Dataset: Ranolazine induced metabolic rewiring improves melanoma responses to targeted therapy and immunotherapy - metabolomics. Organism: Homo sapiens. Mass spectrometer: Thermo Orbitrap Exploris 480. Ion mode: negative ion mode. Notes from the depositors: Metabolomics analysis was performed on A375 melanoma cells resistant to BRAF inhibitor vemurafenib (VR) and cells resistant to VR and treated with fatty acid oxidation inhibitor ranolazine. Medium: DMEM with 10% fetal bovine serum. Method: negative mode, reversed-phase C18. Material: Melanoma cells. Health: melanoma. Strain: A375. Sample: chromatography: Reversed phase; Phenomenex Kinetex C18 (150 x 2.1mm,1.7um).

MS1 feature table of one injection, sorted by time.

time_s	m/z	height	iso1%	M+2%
124	317.197	5.9e4	-	-
124	389.182	5.7e4	-	-
125	784.514	1.7e5	-	-
125	289.087	1.7e5	-	-
125	226.181	9.6e4	-	-
125	225.150	9.1e4	-	-
125	822.528	8.5e4	-	-
125	331.140	7.0e4	-	-
125	157.051	5.8e4	-	-
125	366.222	6.3e5	-	-
125	445.150	2.1e5	-	-
125	237.150	1.6e5	-	-
125	214.153	1.2e5	-	-
125	281.176	1.2e5	-	-
125	555.350	1.1e5	-	-
125	857.515	1.0e5	-	-
125	211.095	7.5e4	-	-
125	253.145	6.7e4	-	-
125	473.403	2.2e5	33	-
125	481.247	1.9e5	-	-
125	286.202	1.5e5	-	-
125	449.312	1.1e5	-	-
125	315.218	1.0e5	-	-
125	952.012	5.1e4	-	-
125	810.529	7.4e5	-	-
125	240.059	5.5e5	-	-
125	445.186	2.7e5	-	-
125	224.028	1.9e5	-	-
125	225.025	1.4e5	-	-
125	85.029	7.1e4	-	-
125	734.497	6.6e4	-	-
126	271.192	6.7e5	16	-
126	585.328	4.4e5	34	-
126	554.347	3.5e5	-	-
126	813.549	2.6e5	-	-
126	277.145	1.8e5	-	-
126	407.041	1.6e5	-	-
126	540.331	1.6e5	-	-
126	431.170	1.4e5	-	-
126	462.257	1.4e5	79	-
126	347.207	1.2e5	-	-
126	800.545	1.2e5	-	-
126	463.289	1.1e5	-	-
126	840.567	9.9e4	-	-
126	392.292	8.0e4	-	-
126	345.155	5.9e4	-	-
126	859.531	5.5e4	-	-
126	391.234	5.0e4	-	-
126	838.560	6.0e5	-	-
126	480.310	5.7e5	29	-
126	958.517	3.2e5	88	-
126	361.223	1.6e5	-	-
126	301.202	1.0e5	-	-
126	97.328	9.9e4	-	-
126	359.244	8.4e4	-	-
126	92.726	7.1e4	-	-
126	776.536	7.1e4	-	-
126	461.240	6.7e4	-	-
126	720.897	1.6e5	102	-
127	283.191	3.9e5	16	-
127	191.108	1.1e5	-	-
127	814.558	9.2e4	-	-
127	97.041	8.3e4	-	-
127	253.217	5.6e4	-	-
127	359.171	5.5e4	-	-
127	839.564	3.2e5	-	-
127	357.228	3.0e5	19	-
127	772.513	1.6e5	-	-
127	163.076	1.4e5	-	-
127	355.107	7.3e4	-	-
127	758.498	3.2e5	54	-
127	375.277	2.0e5	-	-
127	832.513	1.7e5	59	-
127	404.328	1.1e5	-	-
127	221.067	6.6e4	-	-
127	299.259	6.3e4	-	-
127	385.223	5.2e4	-	-
127	285.207	6.1e5	-	-
127	811.532	4.1e5	-	-
127	339.236	3.8e5	-	-
127	343.231	1.3e5	-	-
127	856.511	1.3e5	-	-
127	383.244	7.6e4	-	-
127	431.177	7.3e4	-	-
127	222.125	7.2e4	-	-
127	470.286	6.6e4	-	-
127	811.963	5.8e4	-	-
128	459.260	4.2e5	-	-
128	655.385	2.5e5	56	-
128	287.223	2.1e5	-	-
128	762.958	1.7e5	-	-
128	673.481	1.6e5	-	-
128	287.186	1.5e5	-	-
128	375.306	1.3e5	-	-
128	399.239	1.0e5	-	-
128	533.292	9.3e4	-	-
128	331.213	9.0e4	-	-
128	642.373	8.6e4	-	-
128	862.557	8.5e4	-	-
128	824.544	8.4e4	-	-
